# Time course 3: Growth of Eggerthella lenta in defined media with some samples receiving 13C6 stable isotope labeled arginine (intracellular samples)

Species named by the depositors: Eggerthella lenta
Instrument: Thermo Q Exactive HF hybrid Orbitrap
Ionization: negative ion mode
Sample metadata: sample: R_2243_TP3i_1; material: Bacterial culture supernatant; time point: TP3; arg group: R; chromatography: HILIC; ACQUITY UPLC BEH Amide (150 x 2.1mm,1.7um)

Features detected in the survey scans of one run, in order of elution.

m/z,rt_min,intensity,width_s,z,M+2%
595.0366,9.92,8.2e4,6,-,-
338.9801,9.92,6.4e4,3,-,-
358.9659,9.92,6.2e4,3,-,-
176.0388,9.92,2.7e4,35,-,-
594.0396,9.92,2.4e4,6,-,-
118.0510,9.93,2.0e5,10,-,-
130.0510,9.93,1.7e5,17,-,-
111.0201,9.93,1.7e5,27,-,-
101.9338,9.93,1.1e5,11,-,-
98.9392,9.93,5.6e4,7,-,-
174.9375,9.93,4.2e4,5,-,-
231.9993,9.93,2.9e4,10,-,-
129.9364,9.93,2.8e4,8,-,-
157.9314,9.93,2.8e4,6,-,-
145.0700,9.93,1.9e4,19,-,-
203.9369,9.93,1.9e4,20,-,-
212.1340,9.93,1.7e4,14,-,-
193.0701,9.93,1.7e4,10,-,-
132.9235,9.93,1.7e4,11,-,-
195.9270,9.94,2.1e5,3,-,-
196.9313,9.94,2.0e5,4,-,-
97.9595,9.94,1.8e5,3,-,-
176.9170,9.94,1.6e5,3,-,-
314.8772,9.94,9.5e4,3,-,-
79.9574,9.94,6.0e4,5,-,-
121.0295,9.94,5.2e4,41,-,-
218.9053,9.94,4.6e4,6,-,-
251.8677,9.94,4.2e4,3,-,-
198.9191,9.94,3.3e4,3,-,-
102.9320,9.94,2.7e4,11,-,-
369.0393,9.94,2.5e4,5,-,-
64.9604,9.94,2.3e4,3,-,-
348.8143,9.94,2.3e4,3,-,-
297.9095,9.94,2.3e4,3,-,-
97.2296,9.94,2.2e4,4,-,-
212.1302,9.94,1.7e4,15,-,-
177.8883,9.94,1.6e4,4,-,-
230.9408,9.94,1.6e4,7,-,-
123.0088,9.94,1.5e4,9,-,-
261.8357,9.96,2.0e5,3,-,-
276.8424,9.96,1.5e5,3,-,-
257.8454,9.96,1.0e5,3,-,-
251.9040,9.96,5.4e4,3,-,-
316.8729,9.96,1.8e4,3,-,-
235.8939,9.96,1.6e4,4,-,-
179.8827,9.97,2.1e5,5,-,-
197.8856,9.97,7.5e4,6,-,-
98.9393,9.97,4.7e4,18,-,-
180.8828,9.97,2.6e4,4,-,-
100.9150,9.97,1.6e4,11,-,-
216.8539,9.98,1.7e5,12,-,-
229.9374,9.98,1.4e5,26,-,-
134.8947,9.98,1.4e5,26,-,-
145.9237,9.98,9.9e4,32,1,-
233.9302,9.98,8.5e4,24,-,-
294.8624,9.98,7.5e4,6,-,-
188.9417,9.98,5.8e4,23,1,-
153.8686,9.98,5.3e4,12,-,-
136.8917,9.98,4.6e4,26,-,-
186.9342,9.98,3.9e4,5,-,-
155.8657,9.98,3.7e4,7,-,-
314.8866,9.98,3.5e4,6,-,-
276.8517,9.98,3.4e4,4,-,-
336.8692,9.98,3.1e4,6,-,-
217.8541,9.98,3.1e4,12,-,-
238.8886,9.98,2.2e4,6,-,-
193.8983,9.98,1.9e4,6,-,-
217.8659,9.98,1.8e4,6,-,-
142.9443,9.98,1.7e4,8,-,-
189.9404,9.98,1.5e4,24,-,-
320.8277,9.98,1.4e4,4,-,-
161.9137,9.99,1.4e5,16,-,-
216.9189,9.99,1.1e5,8,-,-
99.9259,9.99,9.8e4,23,-,-
314.8961,9.99,6.6e4,10,-,-
259.8487,9.99,5.5e4,7,-,-
142.9290,9.99,4.1e4,25,-,-
179.8922,9.99,4.1e4,15,-,-
215.8689,9.99,3.8e4,6,-,-
164.9477,9.99,3.3e4,7,-,-
185.9475,9.99,2.7e4,24,-,-
316.8444,9.99,2.4e4,11,-,-
214.8596,9.99,1.9e4,9,-,-
296.8203,10.00,4.2e4,7,1,-
115.8978,10.00,2.4e4,27,-,-
162.9139,10.00,1.9e4,12,-,-
145.9418,10.00,1.6e4,18,-,-
199.8512,10.00,1.5e4,28,-,-
412.8721,10.00,1.3e4,6,-,-
117.9287,10.01,1.5e5,9,-,-
181.9379,10.01,5.2e4,14,-,-
96.9881,10.01,2.3e4,5,-,-
91.0004,10.01,2.0e4,5,-,-
116.9530,10.01,1.4e4,7,-,-
142.9290,10.03,4.0e4,25,-,-
565.0484,10.03,3.9e4,4,-,-
336.8781,10.03,2.0e4,10,-,-
115.9232,10.03,1.8e4,21,-,-
294.8716,10.04,2.3e4,28,-,-
198.8946,10.04,2.1e4,27,-,-
